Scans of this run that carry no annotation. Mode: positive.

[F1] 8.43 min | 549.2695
ProductMz | int
123.075 | 44
176.972 | 46
181.078 | 39
194.933 | 52
233.153 | 38
235.130 | 38
267.124 | 39
280.197 | 40
304.901 | 37
321.170 | 40
365.326 | 64
370.882 | 41
377.325 | 51
385.194 | 43
393.196 | 40
445.326 | 40
476.212 | 50
477.260 | 77
480.246 | 39
492.204 | 42
495.260 | 54
503.248 | 84
503.398 | 48
505.257 | 100
521.248 | 86
522.245 | 47
531.236 | 40
532.257 | 42

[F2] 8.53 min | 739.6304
ProductMz | int
200.996 | 13
226.950 | 8
243.939 | 21
264.918 | 7
270.984 | 9
279.905 | 8
325.232 | 10
328.936 | 9
329.250 | 8
341.168 | 9
363.876 | 10
378.282 | 8
378.333 | 7
381.296 | 100
382.299 | 21
383.312 | 10
383.939 | 9
384.858 | 8
385.227 | 10
391.931 | 8
397.284 | 7
398.896 | 9
411.858 | 8
445.286 | 12
459.329 | 9
461.365 | 8
682.313 | 7
712.293 | 7

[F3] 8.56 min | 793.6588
ProductMz | int
115.048 | 14
121.099 | 12
158.963 | 24
175.955 | 17
216.919 | 12
226.948 | 12
239.925 | 17
249.158 | 17
254.905 | 14
264.138 | 12
311.930 | 18
321.885 | 15
373.894 | 21
381.303 | 100
382.268 | 12
382.303 | 29
383.300 | 22
421.915 | 16
434.849 | 13
435.318 | 14
437.197 | 16
438.867 | 16
453.323 | 12
474.938 | 12
525.262 | 18
530.823 | 18
545.848 | 18
659.407 | 13

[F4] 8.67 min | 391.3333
ProductMz | int
95.085 | 10
99.077 | 8
107.082 | 10
108.874 | 14
109.061 | 11
109.099 | 13
119.085 | 11
121.098 | 13
123.078 | 34
135.078 | 10
138.988 | 12
157.097 | 14
163.112 | 12
170.047 | 8
179.144 | 100
180.143 | 10
193.104 | 10
207.171 | 10
241.187 | 10
247.167 | 8
255.184 | 9
271.197 | 11
297.277 | 10
317.246 | 14
317.292 | 10
335.257 | 17
335.745 | 8
336.252 | 8

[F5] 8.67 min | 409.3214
ProductMz | int
109.100 | 20
119.088 | 23
121.101 | 50
131.086 | 21
135.081 | 20
138.044 | 19
147.077 | 22
159.077 | 32
162.100 | 21
173.126 | 19
174.065 | 23
177.087 | 20
186.113 | 20
189.090 | 100
190.094 | 24
195.122 | 19
197.094 | 21
203.108 | 57
217.122 | 20
222.135 | 19
225.129 | 19
243.135 | 24
307.213 | 20
322.231 | 20
325.226 | 31
327.233 | 19
353.196 | 21
391.320 | 20

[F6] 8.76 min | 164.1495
ProductMz | int
106.904 | 11
107.074 | 17
119.061 | 14
120.047 | 11
120.081 | 21
121.061 | 10
121.086 | 26
131.068 | 11
134.096 | 100
135.102 | 98
136.105 | 11
137.101 | 8
145.088 | 12
147.062 | 14
148.111 | 31
149.085 | 15
149.119 | 38

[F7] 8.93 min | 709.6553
ProductMz | int
158.968 | 3
216.913 | 2
216.934 | 2
226.951 | 2
261.248 | 2
279.838 | 2
286.189 | 2
297.171 | 2
302.921 | 2
334.274 | 2
336.216 | 2
352.214 | 2
365.302 | 100
365.368 | 2
366.204 | 2
366.306 | 34
366.393 | 2
367.318 | 87
367.406 | 3
368.320 | 26
368.731 | 3
369.321 | 4
369.443 | 2
370.764 | 2
383.319 | 2
501.829 | 2
512.456 | 2
551.502 | 3

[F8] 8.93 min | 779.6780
ProductMz | int
148.937 | 6
200.942 | 4
216.922 | 4
226.951 | 5
242.084 | 5
243.939 | 5
285.927 | 5
288.916 | 4
296.917 | 8
304.902 | 5
337.937 | 5
349.265 | 5
352.804 | 5
363.849 | 4
365.302 | 93
365.396 | 5
365.868 | 5
366.307 | 24
367.317 | 100
368.318 | 29
369.903 | 5
435.251 | 6
435.306 | 8
436.302 | 5
469.756 | 6
569.828 | 4
579.771 | 4
596.810 | 5

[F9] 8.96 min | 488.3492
ProductMz | int
148.929 | 45
158.958 | 46
174.112 | 44
200.958 | 61
216.922 | 49
218.921 | 100
226.949 | 59
235.179 | 31
251.116 | 51
263.123 | 55
266.927 | 55
294.941 | 41
303.194 | 19
306.826 | 34
306.966 | 31
308.963 | 53
360.282 | 34
361.257 | 55
363.295 | 78
377.273 | 50
389.194 | 36
402.877 | 45
447.341 | 42
476.717 | 27
483.266 | 18
485.237 | 20
486.777 | 47

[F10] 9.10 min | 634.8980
ProductMz | int
158.963 | 19
200.954 | 18
207.100 | 21
226.953 | 100
227.954 | 23
228.956 | 19
236.164 | 16
251.113 | 14
262.937 | 16
278.140 | 15
289.137 | 19
294.126 | 16
294.943 | 16
297.134 | 20
315.233 | 16
320.185 | 23
327.826 | 20
393.230 | 24
403.286 | 14
439.510 | 14
444.036 | 14
465.261 | 14
482.262 | 14
519.019 | 18
602.481 | 14
631.470 | 17
632.436 | 17
632.481 | 53

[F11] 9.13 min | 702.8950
ProductMz | int
90.977 | 19
107.965 | 20
156.106 | 14
199.029 | 14
226.953 | 100
227.963 | 15
294.933 | 20
298.913 | 12
303.073 | 18
305.159 | 16
316.202 | 16
320.217 | 12
341.076 | 18
362.924 | 38
377.258 | 14
397.217 | 15
412.324 | 17
414.881 | 12
433.265 | 11
433.875 | 14
434.891 | 14
468.946 | 13
584.430 | 12
633.487 | 11
643.373 | 13
670.359 | 15
699.519 | 12
701.349 | 17

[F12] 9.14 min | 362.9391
ProductMz | int
90.977 | 40
127.145 | 38
132.987 | 68
138.095 | 52
149.014 | 23
150.024 | 43
158.961 | 100
162.945 | 55
184.883 | 29
195.103 | 41
205.116 | 30
226.950 | 51
232.062 | 46
235.137 | 40
240.054 | 46
245.924 | 34
254.099 | 52
324.293 | 24
345.090 | 38
347.223 | 23
355.212 | 32
358.822 | 24
361.163 | 30
361.265 | 70

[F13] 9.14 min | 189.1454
ProductMz | int
93.052 | 18
106.900 | 31
119.079 | 19
120.080 | 13
120.965 | 15
130.061 | 17
134.095 | 100
135.099 | 43
136.142 | 14
145.090 | 5
146.084 | 22
148.114 | 14
149.120 | 38
150.119 | 14
150.141 | 16
158.818 | 8
159.092 | 14
160.110 | 20
163.120 | 10
173.102 | 18
189.149 | 15

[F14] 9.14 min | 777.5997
ProductMz | int
226.954 | 100
252.876 | 45
256.092 | 39
264.973 | 37
275.900 | 53
294.935 | 36
310.831 | 46
311.252 | 44
370.872 | 36
376.890 | 54
382.307 | 53
393.300 | 39
407.283 | 41
410.293 | 46
415.189 | 40
422.840 | 41
435.858 | 40
439.864 | 36
447.898 | 45
448.947 | 37
472.884 | 37
489.913 | 36
503.387 | 38
503.878 | 35
515.176 | 36
527.070 | 35
574.918 | 36
630.809 | 36

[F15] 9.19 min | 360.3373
ProductMz | int
117.086 | 72
118.949 | 50
149.020 | 55
158.961 | 100
179.149 | 31
191.075 | 65
199.889 | 27
216.100 | 42
226.952 | 42
230.839 | 27
240.058 | 56
251.092 | 51
301.182 | 62
360.340 | 54

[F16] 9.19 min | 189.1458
ProductMz | int
118.969 | 9
120.083 | 18
133.077 | 13
134.096 | 100
135.100 | 16
141.979 | 12
145.093 | 14
146.080 | 12
148.108 | 13
149.120 | 46
150.115 | 13
159.107 | 20
160.105 | 12
172.118 | 16
173.107 | 14
174.118 | 26

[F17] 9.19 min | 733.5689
ProductMz | int
147.042 | 10
200.954 | 9
226.957 | 7
243.941 | 8
257.228 | 7
260.950 | 10
273.204 | 10
305.884 | 10
311.938 | 7
327.927 | 10
379.915 | 7
391.850 | 9
392.394 | 8
393.246 | 8
393.299 | 100
394.297 | 16
395.300 | 14
395.903 | 7
397.226 | 7
399.228 | 7
409.239 | 7
430.847 | 9
448.797 | 9
488.229 | 9
621.802 | 12
627.542 | 8
632.832 | 8
669.531 | 8

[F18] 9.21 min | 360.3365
ProductMz | int
158.971 | 51
164.144 | 62
179.138 | 81
196.856 | 31
230.060 | 62
240.064 | 66
256.121 | 100

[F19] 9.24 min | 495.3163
ProductMz | int
90.975 | 60
90.994 | 79
125.097 | 97
150.129 | 97
158.967 | 98
171.115 | 100
206.120 | 91
221.032 | 86
226.953 | 86
233.102 | 91
261.109 | 52
267.111 | 86
273.897 | 59
295.087 | 74
311.940 | 88
323.221 | 84
335.169 | 67
337.852 | 64
363.146 | 55
365.201 | 48
371.162 | 74
393.291 | 59
432.208 | 55
435.229 | 62
488.521 | 60
488.996 | 57
493.236 | 64
493.265 | 84

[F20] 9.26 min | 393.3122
ProductMz | int
107.083 | 9
130.990 | 13
149.023 | 100
150.023 | 29
151.030 | 11
151.142 | 10
167.032 | 9
176.140 | 14
179.142 | 13
218.896 | 14
279.155 | 11
281.176 | 11
282.276 | 10
305.134 | 8
337.187 | 14

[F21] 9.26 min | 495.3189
ProductMz | int
90.975 | 52
111.078 | 42
158.963 | 100
170.044 | 59
226.949 | 41
266.916 | 50
297.170 | 56
310.809 | 42
321.131 | 51
336.821 | 59
344.343 | 47
346.807 | 18
357.145 | 46
357.217 | 26
389.275 | 37
397.228 | 30
427.200 | 20
433.297 | 46
435.317 | 34
446.402 | 52
450.123 | 47
463.757 | 60
493.194 | 23
493.504 | 45

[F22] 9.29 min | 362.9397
ProductMz | int
90.976 | 25
123.082 | 11
137.054 | 25
147.113 | 31
151.150 | 31
158.963 | 100
197.135 | 26
230.062 | 25
240.033 | 24
270.251 | 31
361.167 | 24

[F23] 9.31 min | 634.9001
ProductMz | int
90.977 | 13
135.000 | 16
158.960 | 27
173.071 | 18
226.950 | 100
227.947 | 21
227.968 | 29
234.926 | 19
260.103 | 21
261.965 | 14
263.136 | 14
294.862 | 12
294.937 | 24
295.115 | 23
301.128 | 12
307.174 | 17
321.224 | 13
345.171 | 12
349.265 | 13
362.931 | 21
369.148 | 14
452.808 | 18
489.287 | 12
497.274 | 13
523.224 | 21
531.257 | 17
573.214 | 15
632.413 | 15

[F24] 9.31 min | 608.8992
ProductMz | int
90.975 | 20
118.095 | 23
132.988 | 15
135.000 | 22
156.138 | 19
198.075 | 22
199.941 | 23
200.952 | 100
201.953 | 16
206.890 | 18
224.094 | 14
226.954 | 51
234.079 | 28
238.152 | 19
239.083 | 18
270.981 | 16
285.106 | 22
310.932 | 15
331.083 | 20
336.928 | 32
337.914 | 16
360.886 | 20
393.295 | 21
411.123 | 19
437.337 | 16
538.821 | 23
584.130 | 14
606.862 | 20

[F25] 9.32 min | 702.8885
ProductMz | int
158.960 | 14
182.888 | 20
200.959 | 17
208.881 | 14
226.952 | 100
243.937 | 17
278.886 | 16
294.941 | 33
305.127 | 19
310.925 | 15
349.276 | 19
356.991 | 14
362.935 | 23
363.932 | 32
388.840 | 22
393.216 | 14
393.295 | 17
394.907 | 15
399.118 | 21
430.847 | 14
430.919 | 20
487.277 | 14
497.118 | 20
504.865 | 17
526.155 | 16
533.379 | 14
634.411 | 14
699.512 | 16

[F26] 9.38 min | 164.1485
ProductMz | int
92.051 | 8
93.068 | 7
105.071 | 8
106.900 | 7
107.076 | 9
110.063 | 9
115.055 | 8
119.073 | 9
120.078 | 9
121.088 | 7
132.079 | 8
133.083 | 5
134.095 | 85
135.103 | 100
136.107 | 28
142.841 | 6
146.095 | 10
147.099 | 6
148.111 | 19
149.119 | 27
150.095 | 4
150.124 | 9
158.913 | 6

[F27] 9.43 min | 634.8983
ProductMz | int
151.108 | 14
193.076 | 12
200.948 | 10
207.062 | 10
226.953 | 100
241.085 | 11
243.930 | 11
249.148 | 12
263.138 | 17
277.154 | 12
291.163 | 13
294.859 | 10
294.939 | 11
296.882 | 10
298.909 | 10
320.861 | 9
362.836 | 19
379.913 | 11
381.163 | 15
393.296 | 10
432.867 | 11
451.302 | 11
563.366 | 11
576.431 | 12
626.831 | 12
629.799 | 10
632.529 | 11
633.394 | 11

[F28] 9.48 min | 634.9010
ProductMz | int
129.986 | 6
158.967 | 17
206.888 | 5
217.944 | 6
221.019 | 10
226.950 | 100
232.915 | 8
269.133 | 6
279.117 | 10
291.881 | 10
294.266 | 8
294.941 | 6
295.934 | 6
334.278 | 6
362.929 | 6
371.824 | 7
393.297 | 8
394.205 | 7
430.825 | 6
430.908 | 10
431.284 | 7
434.879 | 6
467.711 | 5
563.396 | 9
599.314 | 7
631.440 | 6
632.541 | 8
633.377 | 9

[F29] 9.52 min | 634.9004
ProductMz | int
129.988 | 16
158.963 | 25
159.963 | 14
166.056 | 12
168.006 | 13
175.957 | 22
223.183 | 11
226.949 | 100
244.262 | 12
278.252 | 15
285.136 | 13
288.926 | 12
293.865 | 11
294.940 | 18
323.142 | 14
336.942 | 13
362.930 | 11
370.901 | 13
417.234 | 12
440.869 | 10
506.391 | 15
532.428 | 13
574.416 | 13
576.335 | 10
598.395 | 15
609.139 | 11
616.736 | 11
632.848 | 11

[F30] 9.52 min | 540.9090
ProductMz | int
158.963 | 18
162.942 | 12
199.995 | 9
200.952 | 100
203.812 | 5
211.090 | 15
223.100 | 13
237.142 | 9
261.103 | 13
283.264 | 13
292.870 | 16
295.159 | 16
296.152 | 15
336.927 | 14
338.229 | 12
343.103 | 12
344.140 | 16
345.212 | 12
402.836 | 11
407.154 | 17
435.973 | 9
446.436 | 12
471.698 | 5
472.329 | 10
477.308 | 17
521.591 | 10
538.588 | 9
539.306 | 12

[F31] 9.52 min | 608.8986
ProductMz | int
135.004 | 14
200.953 | 100
201.038 | 14
201.959 | 16
226.951 | 15
235.124 | 15
239.117 | 14
240.899 | 10
263.161 | 12
265.955 | 10
268.958 | 23
269.861 | 20
270.977 | 13
281.167 | 12
283.257 | 12
312.911 | 10
320.112 | 12
336.928 | 26
345.212 | 12
378.901 | 11
393.294 | 12
411.127 | 17
441.179 | 11
452.808 | 21
476.308 | 13
499.264 | 11
547.447 | 10
607.367 | 12

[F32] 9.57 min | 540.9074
ProductMz | int
158.966 | 14
173.085 | 18
184.003 | 13
184.898 | 13
200.953 | 100
201.957 | 17
209.041 | 12
226.949 | 12
237.107 | 15
252.873 | 14
264.272 | 8
270.975 | 15
289.151 | 8
290.798 | 13
319.218 | 14
329.240 | 9
336.196 | 13
383.114 | 11
403.154 | 14
404.923 | 10
436.242 | 12
446.902 | 11
466.873 | 10
470.319 | 10
487.188 | 11
538.353 | 15
538.603 | 26
539.314 | 9

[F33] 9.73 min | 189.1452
ProductMz | int
95.071 | 14
119.059 | 14
120.084 | 9
128.962 | 10
130.060 | 13
132.074 | 11
134.037 | 8
134.096 | 100
135.097 | 12
135.919 | 5
146.092 | 9
146.146 | 4
147.103 | 12
147.125 | 8
148.115 | 11
149.118 | 67
149.182 | 5
150.128 | 10
160.109 | 8
174.113 | 9
176.118 | 10

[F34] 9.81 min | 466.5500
ProductMz | int
107.986 | 71
123.938 | 65
137.129 | 44
159.117 | 68
179.068 | 58
192.916 | 47
197.035 | 59
200.948 | 66
203.072 | 56
205.117 | 59
205.165 | 61
214.263 | 64
223.098 | 66
226.958 | 100
240.233 | 45
266.144 | 73
270.179 | 47
283.285 | 69
294.324 | 65
311.815 | 45
315.204 | 54
322.868 | 69
329.131 | 47
331.102 | 66
389.395 | 45
406.220 | 62
408.321 | 69
464.235 | 53

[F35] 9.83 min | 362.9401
ProductMz | int
90.973 | 31
95.087 | 8
107.967 | 15
158.964 | 100
184.886 | 8
187.035 | 9
225.105 | 8
226.952 | 27
228.946 | 9
228.967 | 12
230.074 | 11
232.062 | 11
242.053 | 10
249.152 | 10
259.129 | 9
293.259 | 13
294.952 | 8
305.159 | 9
315.267 | 12
323.143 | 13
334.907 | 6
335.180 | 8
346.222 | 8
360.327 | 8
361.154 | 16
361.197 | 8
361.238 | 14
361.265 | 10

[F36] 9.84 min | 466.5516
ProductMz | int
123.040 | 72
123.938 | 66
129.981 | 65
135.001 | 79
158.962 | 86
173.053 | 56
175.958 | 59
179.137 | 79
197.982 | 83
226.951 | 59
235.240 | 61
241.110 | 56
243.939 | 84
245.078 | 77
270.316 | 66
289.153 | 76
294.145 | 72
302.207 | 72
319.181 | 52
321.239 | 58
341.907 | 100
351.191 | 72
356.902 | 72
357.154 | 87
393.284 | 77
401.225 | 62
405.221 | 62
448.453 | 59

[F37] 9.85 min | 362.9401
ProductMz | int
110.057 | 9
150.129 | 10
158.963 | 100
159.086 | 6
161.191 | 6
182.891 | 11
199.983 | 14
221.121 | 9
226.199 | 12
226.952 | 45
227.172 | 3
232.058 | 9
237.093 | 7
240.054 | 9
242.055 | 9
259.163 | 9
276.882 | 7
281.064 | 7
295.115 | 7
321.170 | 5
322.266 | 6
335.296 | 12
361.158 | 8
361.252 | 6

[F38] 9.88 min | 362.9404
ProductMz | int
90.974 | 18
90.993 | 24
108.064 | 16
137.080 | 26
149.024 | 21
158.961 | 100
160.069 | 7
203.881 | 20
214.059 | 15
226.952 | 15
230.056 | 19
239.081 | 18
241.150 | 21
243.058 | 17
271.089 | 20
277.152 | 16
289.130 | 11
292.241 | 8
305.125 | 17
319.174 | 18
343.142 | 17
346.197 | 17
360.215 | 26
361.235 | 20

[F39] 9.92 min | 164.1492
ProductMz | int
91.056 | 6
107.072 | 12
108.087 | 6
110.062 | 4
116.974 | 6
117.068 | 5
118.073 | 7
118.967 | 3
119.073 | 7
120.082 | 11
121.062 | 2
121.089 | 7
122.102 | 4
133.074 | 4
134.050 | 10
134.097 | 98
134.934 | 4
135.104 | 100
136.107 | 16
146.099 | 5
147.087 | 5
147.102 | 7
148.113 | 51
149.119 | 11
151.134 | 4
153.078 | 4

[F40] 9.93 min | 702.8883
ProductMz | int
147.834 | 14
158.965 | 30
159.964 | 11
200.954 | 9
218.927 | 15
226.953 | 100
227.952 | 21
259.935 | 10
280.892 | 11
294.941 | 28
296.884 | 11
320.873 | 12
362.851 | 17
362.932 | 30
363.936 | 10
369.904 | 12
418.873 | 9
421.897 | 12
430.925 | 10
439.157 | 9
455.313 | 10
474.394 | 9
488.913 | 10
514.925 | 13
531.463 | 12
629.842 | 10
631.802 | 11
700.959 | 10

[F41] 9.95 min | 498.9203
ProductMz | int
121.011 | 11
123.045 | 10
151.097 | 8
158.964 | 100
164.941 | 9
172.094 | 9
184.892 | 11
211.059 | 8
212.067 | 7
217.101 | 10
226.952 | 46
227.964 | 9
230.933 | 10
231.030 | 8
233.030 | 10
288.291 | 11
294.949 | 13
298.924 | 7
325.165 | 8
368.126 | 10
399.212 | 7
409.202 | 11
419.851 | 7
431.181 | 11
455.321 | 9
464.750 | 7
496.850 | 9
497.399 | 15

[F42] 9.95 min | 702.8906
ProductMz | int
158.964 | 23
173.056 | 7
200.951 | 16
226.951 | 100
227.953 | 7
243.953 | 7
252.889 | 12
294.945 | 22
321.126 | 7
336.925 | 7
349.230 | 9
362.930 | 27
363.934 | 8
430.037 | 7
430.843 | 9
447.916 | 10
469.835 | 7
489.434 | 8
490.941 | 7
498.875 | 7
546.859 | 8
556.850 | 7
576.185 | 8
592.842 | 8
624.862 | 8
640.832 | 9
645.531 | 9
660.805 | 9

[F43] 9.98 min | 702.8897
ProductMz | int
129.985 | 11
158.960 | 9
159.965 | 8
218.919 | 10
225.155 | 12
226.951 | 100
227.953 | 9
228.962 | 12
277.893 | 9
280.904 | 10
294.938 | 17
295.857 | 7
297.049 | 9
303.897 | 8
335.183 | 10
344.033 | 7
347.137 | 8
353.267 | 9
362.824 | 8
362.915 | 16
364.935 | 8
365.197 | 7
366.929 | 7
367.208 | 9
395.896 | 9
566.880 | 9
642.527 | 7
701.384 | 8

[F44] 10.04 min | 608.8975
ProductMz | int
132.961 | 10
158.960 | 8
200.952 | 100
201.950 | 9
226.946 | 10
268.079 | 7
268.941 | 18
269.959 | 10
318.860 | 8
325.160 | 8
336.931 | 18
362.192 | 10
367.186 | 7
379.909 | 11
421.829 | 10
424.756 | 9
437.866 | 8
488.855 | 7
506.852 | 7
541.341 | 12
541.378 | 9
544.309 | 7
569.485 | 7
605.441 | 8
606.332 | 8
606.414 | 7
606.470 | 9
606.582 | 8

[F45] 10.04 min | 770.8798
ProductMz | int
135.000 | 10
158.964 | 9
159.966 | 10
177.089 | 15
216.922 | 11
226.950 | 100
243.933 | 11
280.887 | 11
286.957 | 10
294.934 | 17
327.065 | 15
337.103 | 10
362.925 | 33
363.067 | 10
414.258 | 9
427.858 | 10
429.899 | 10
430.911 | 19
441.296 | 11
487.330 | 12
498.907 | 9
566.819 | 10
568.844 | 10
570.873 | 11
640.799 | 12
643.360 | 10
700.496 | 10
768.122 | 10

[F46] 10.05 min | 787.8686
ProductMz | int
158.959 | 17
169.044 | 19
200.954 | 16
226.953 | 100
228.955 | 17
243.940 | 39
294.949 | 19
310.927 | 45
310.953 | 16
312.957 | 18
362.931 | 26
363.929 | 17
378.909 | 16
379.916 | 25
380.965 | 17
389.849 | 17
394.891 | 16
417.922 | 17
419.318 | 16
430.916 | 23
442.894 | 17
446.910 | 33
488.877 | 21
511.905 | 17
517.178 | 17
582.769 | 18
595.871 | 16
615.506 | 17

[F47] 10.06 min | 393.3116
ProductMz | int
107.042 | 44
107.971 | 50
123.942 | 45
134.097 | 41
149.020 | 100
153.057 | 25
163.074 | 67
174.112 | 71
205.116 | 52
219.079 | 47
221.113 | 30
223.091 | 55
250.164 | 33
251.160 | 20
259.126 | 65
279.126 | 48
281.171 | 40
299.136 | 48
322.258 | 47
323.265 | 34
350.270 | 52
360.127 | 33
377.184 | 24
387.382 | 26
391.215 | 66

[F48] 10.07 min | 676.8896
ProductMz | int
97.102 | 16
158.963 | 21
200.951 | 100
226.948 | 28
251.084 | 17
252.875 | 16
265.965 | 14
267.125 | 15
272.059 | 17
294.948 | 15
306.917 | 16
307.227 | 15
320.857 | 16
321.128 | 17
321.185 | 21
333.943 | 15
336.179 | 21
336.929 | 51
379.909 | 18
404.914 | 17
405.181 | 16
411.818 | 17
414.257 | 15
472.897 | 28
520.433 | 19
572.505 | 16
591.174 | 18
673.494 | 15

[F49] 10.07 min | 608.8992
ProductMz | int
129.983 | 14
132.989 | 10
140.069 | 14
141.166 | 14
158.966 | 13
179.103 | 15
184.818 | 14
200.952 | 100
207.148 | 12
210.134 | 10
226.949 | 23
227.957 | 13
229.082 | 14
233.921 | 17
248.888 | 12
270.846 | 10
294.863 | 14
318.935 | 11
336.934 | 40
336.994 | 10
351.213 | 14
368.209 | 11
408.899 | 12
411.188 | 12
421.845 | 12
464.324 | 13
538.313 | 12
548.520 | 12

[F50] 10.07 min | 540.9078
ProductMz | int
107.963 | 12
132.991 | 11
135.002 | 11
146.072 | 9
158.961 | 9
179.145 | 15
184.932 | 11
200.950 | 100
201.952 | 10
202.981 | 11
216.146 | 11
226.879 | 14
226.947 | 27
227.951 | 15
230.932 | 9
241.224 | 13
268.930 | 11
270.869 | 14
270.980 | 9
283.274 | 14
288.879 | 9
335.188 | 10
336.932 | 10
369.187 | 14
385.195 | 14
429.070 | 11
472.079 | 10
539.277 | 11

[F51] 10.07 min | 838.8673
ProductMz | int
134.998 | 13
150.129 | 17
158.964 | 14
222.061 | 14
226.950 | 29
232.908 | 14
243.947 | 13
286.913 | 15
294.938 | 33
328.892 | 12
361.265 | 15
362.925 | 35
395.913 | 12
396.927 | 12
409.152 | 12
420.918 | 11
429.359 | 13
430.918 | 100
431.911 | 16
432.911 | 11
433.874 | 17
435.077 | 16
437.192 | 13
498.895 | 25
499.896 | 13
566.929 | 14
718.846 | 17
728.762 | 13

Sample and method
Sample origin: Acropora yongei
MS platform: maXis
Sample: method: C18 UPLC, positive ESI, maXis Q-TOF; material: coral tissue extract; extract: 70% methanol
Study: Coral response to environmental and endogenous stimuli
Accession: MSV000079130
